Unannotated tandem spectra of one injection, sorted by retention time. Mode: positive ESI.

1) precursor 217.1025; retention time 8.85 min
peaks = [(217.075,139),(217.103,1000)]

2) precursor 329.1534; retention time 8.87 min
peaks = [(135.118,906),(176.858,734),(184.005,547),(270.136,828),(283.152,1000),(284.718,875),(284.805,578),(327.140,703)]

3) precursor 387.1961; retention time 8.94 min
peaks = [(202.054,242),(247.144,169),(255.098,126),(317.200,99),(318.207,152),(318.222,172),(341.189,205),(341.206,182),(344.222,364),(345.226,169),(345.342,36),(385.141,113),(385.253,268),(387.199,1000)]

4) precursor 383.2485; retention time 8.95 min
peaks = [(138.128,93),(187.085,57),(191.101,59),(195.096,43),(203.123,37),(211.988,62),(213.043,94),(231.115,53),(233.118,54),(244.229,37),(256.111,59),(258.104,43),(260.130,61),(272.143,79),(273.159,99),(282.286,68),(315.072,49),(315.210,401),(316.215,40),(317.179,115),(317.214,88),(318.013,66),(338.348,86),(341.351,72),(342.221,1000),(343.233,154),(344.221,496),(381.149,80)]

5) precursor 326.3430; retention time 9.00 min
peaks = [(102.095,69),(139.113,67),(161.892,23),(243.922,29),(256.263,38),(256.896,64),(279.902,46),(324.288,41),(326.339,1000)]

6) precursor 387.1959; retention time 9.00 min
peaks = [(285.180,35),(324.802,114),(340.056,102),(341.191,191),(351.271,30),(385.194,144),(385.252,230),(385.291,146),(387.202,1000)]

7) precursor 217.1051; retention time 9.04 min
peaks = [(150.945,109),(217.105,1000)]

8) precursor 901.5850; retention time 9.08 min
peaks = [(175.129,28),(189.071,31),(190.899,15),(195.003,20),(298.859,21),(299.262,20),(306.093,21),(314.279,20),(332.408,21),(347.096,61),(349.100,21),(365.119,24),(405.112,23),(405.149,40),(406.134,25),(483.278,27),(498.916,22),(524.484,17),(538.494,23),(559.501,30),(565.398,28),(573.587,16),(633.347,20),(645.345,168),(646.357,24),(647.345,31),(659.359,67),(660.368,59),(674.370,16),(732.496,24),(739.507,22),(782.141,18),(895.068,19),(897.623,21),(897.994,16),(901.587,1000)]

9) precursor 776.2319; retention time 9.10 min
peaks = [(157.991,135),(173.117,126),(175.127,122),(179.069,148),(195.003,180),(206.878,122),(223.060,321),(224.046,120),(225.050,107),(266.996,113),(270.987,163),(286.999,116),(297.085,343),(298.081,137),(299.061,334),(300.064,308),(301.068,128),(355.065,372),(356.098,216),(359.029,206),(360.044,120),(371.105,1000),(372.111,407),(373.102,261),(375.106,120),(399.238,118),(429.087,244),(445.121,432),(446.098,208),(446.113,193),(447.117,133),(495.150,120),(503.104,280),(741.193,178),(743.180,201),(773.519,358)]

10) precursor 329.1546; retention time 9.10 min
peaks = [(82.945,234),(235.907,173),(239.098,270),(265.893,226),(269.136,75),(283.143,84),(327.175,230),(327.200,230),(329.152,1000)]

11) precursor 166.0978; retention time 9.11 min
peaks = [(165.114,134),(166.098,1000),(166.197,30)]

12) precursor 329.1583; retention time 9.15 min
peaks = [(167.036,150),(253.108,72),(270.275,256),(308.939,134),(311.170,125),(329.161,1000)]

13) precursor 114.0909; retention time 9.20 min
peaks = [(114.092,1000),(114.327,51)]

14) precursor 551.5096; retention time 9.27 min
peaks = [(95.085,229),(99.114,21),(111.114,132),(113.057,25),(117.956,100),(123.119,82),(137.122,59),(152.130,107),(226.224,81),(298.362,44),(357.191,65),(382.972,53),(399.258,37),(472.379,35),(548.568,29),(549.502,136),(551.505,1000)]

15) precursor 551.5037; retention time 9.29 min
peaks = [(95.083,83),(123.116,52),(165.170,46),(225.218,56),(315.096,39),(442.694,49),(487.330,33),(531.395,35),(535.553,46),(537.511,32),(549.279,29),(551.502,1000)]

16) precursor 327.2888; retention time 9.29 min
peaks = [(81.067,625),(123.044,625),(125.094,922),(197.156,656),(226.926,359),(252.194,656),(270.276,531),(271.270,688),(283.158,1000)]

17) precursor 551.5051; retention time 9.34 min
peaks = [(137.059,97),(197.086,140),(282.287,107),(312.359,44),(341.132,116),(349.169,145),(355.071,61),(463.219,68),(490.094,80),(509.139,58),(515.401,140),(548.336,85),(549.228,70),(549.386,109),(551.509,1000)]

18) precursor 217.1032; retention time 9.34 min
peaks = [(153.946,140),(157.982,109),(159.968,115),(200.092,182),(215.089,229),(217.104,1000)]

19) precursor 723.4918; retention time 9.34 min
peaks = [(157.099,102),(158.126,112),(161.133,127),(169.194,203),(172.099,119),(177.133,179),(194.971,141),(226.882,156),(293.071,144),(327.065,226),(327.290,119),(327.320,102),(383.125,104),(385.162,124),(389.150,211),(439.210,417),(440.202,131),(495.263,253),(525.360,107),(537.494,139),(550.199,154),(551.329,409),(551.499,794),(552.442,122),(552.501,496),(607.399,290),(608.397,136),(609.421,146),(663.446,1000),(664.364,164),(664.460,278),(665.473,176),(666.467,134),(685.439,357),(686.429,258),(721.477,144)]

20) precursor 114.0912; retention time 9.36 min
peaks = [(114.090,1000)]

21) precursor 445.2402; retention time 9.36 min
peaks = [(162.885,193),(245.125,87),(255.124,153),(256.140,283),(282.015,157),(313.156,90),(341.098,113),(341.196,110),(383.235,113),(398.854,183),(429.092,133),(443.291,217),(445.241,1000)]

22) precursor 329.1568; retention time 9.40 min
peaks = [(168.032,831),(263.879,549),(270.088,592),(270.287,1000),(284.137,788),(293.060,648)]

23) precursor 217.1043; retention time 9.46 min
peaks = [(187.190,1000)]

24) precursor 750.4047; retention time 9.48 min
peaks = [(177.114,34),(194.992,36),(251.119,32),(323.075,38),(332.142,32),(333.065,38),(345.142,36),(401.185,32),(431.123,44),(471.152,34),(473.147,45),(528.437,33),(552.880,35),(579.539,75),(653.325,66),(693.356,201),(694.306,33),(694.355,37),(695.357,88),(696.368,33),(709.246,31),(709.302,40),(709.380,1000),(710.387,359),(711.378,519),(712.376,175),(747.501,38)]

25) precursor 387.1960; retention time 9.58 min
peaks = [(171.806,32),(188.915,59),(199.099,59),(242.956,36),(269.993,36),(275.146,61),(341.128,66),(341.179,113),(385.294,113),(387.197,1000)]

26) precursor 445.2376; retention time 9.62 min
peaks = [(169.125,152),(265.194,130),(335.229,98),(347.122,127),(399.234,127),(409.311,111),(430.101,98),(443.331,184),(443.394,60),(445.240,1000)]

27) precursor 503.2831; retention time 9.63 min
peaks = [(174.099,147),(178.092,51),(181.954,213),(256.121,144),(268.303,63),(334.833,126),(362.806,177),(503.283,1000)]

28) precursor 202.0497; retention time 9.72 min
peaks = [(103.949,181),(145.990,240),(161.966,181),(178.954,281),(198.000,132),(202.049,1000)]

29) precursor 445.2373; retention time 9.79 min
peaks = [(163.095,129),(259.988,148),(278.781,139),(299.143,158),(327.132,136),(346.089,124),(348.324,49),(352.862,102),(362.248,41),(383.095,124),(426.845,44),(443.279,27),(445.236,1000)]

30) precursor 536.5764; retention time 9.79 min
peaks = [(83.021,276),(172.869,193),(173.079,314),(214.216,186),(282.282,427),(283.274,148),(284.290,283),(299.311,152),(308.807,131),(312.936,97),(319.031,86),(322.245,166),(336.810,121),(341.370,62),(347.002,76),(371.172,90),(387.076,162),(408.783,231),(419.346,131),(476.291,128),(480.564,59),(489.786,110),(532.611,69),(533.999,41),(534.554,97),(536.574,1000)]

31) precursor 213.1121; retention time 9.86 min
peaks = [(112.075,191),(153.091,176),(213.110,1000)]

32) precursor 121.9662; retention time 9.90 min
peaks = [(92.936,10),(103.955,55),(121.966,1000)]

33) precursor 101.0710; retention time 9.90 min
peaks = [(100.111,51),(101.070,1000),(101.114,33),(101.243,15)]

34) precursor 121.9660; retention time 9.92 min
peaks = [(95.063,28),(100.936,32),(103.953,8),(113.961,30),(121.966,1000)]

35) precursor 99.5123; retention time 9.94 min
peaks = [(88.005,1000),(90.947,400),(92.949,333),(97.952,447),(98.002,420)]

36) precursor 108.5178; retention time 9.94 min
peaks = [(85.009,733),(87.001,1000),(98.014,773),(98.941,400)]

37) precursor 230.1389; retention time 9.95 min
peaks = [(100.955,29),(126.976,45),(145.895,34),(146.993,38),(149.084,41),(150.950,46),(152.990,45),(163.963,49),(165.963,35),(174.895,48),(187.987,60),(189.116,28),(204.874,31),(206.862,41),(208.981,36),(210.921,18),(215.035,41),(230.138,1000)]

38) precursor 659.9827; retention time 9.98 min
peaks = [(117.093,216),(120.057,206),(170.898,154),(188.913,163),(197.911,114),(226.869,127),(254.139,144),(301.908,121),(319.916,141),(343.785,114),(377.904,49),(422.776,108),(448.140,137),(450.667,127),(464.689,78),(481.238,225),(500.582,62),(567.730,154),(572.672,95),(582.729,190),(636.701,108),(659.980,1000)]

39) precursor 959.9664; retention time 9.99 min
peaks = [(247.938,29),(306.842,36),(306.893,15),(341.025,33),(368.976,16),(378.894,43),(385.799,16),(412.867,28),(447.913,17),(505.176,24),(566.540,15),(594.183,23),(631.058,11),(657.975,23),(668.090,27),(677.978,22),(691.008,12),(695.957,23),(747.267,39),(797.844,23),(811.755,23),(825.980,12),(842.045,27),(844.663,15),(859.021,31),(866.641,18),(870.519,12),(891.974,17),(902.977,13),(916.544,32),(945.044,17),(945.598,8),(958.003,75),(959.966,1000)]

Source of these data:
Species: Staphylococcus aureus
Mass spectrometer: maXis
Extract: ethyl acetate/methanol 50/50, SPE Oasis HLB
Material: bacterial isolate extract
Clinical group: atopic dermatitis
Title: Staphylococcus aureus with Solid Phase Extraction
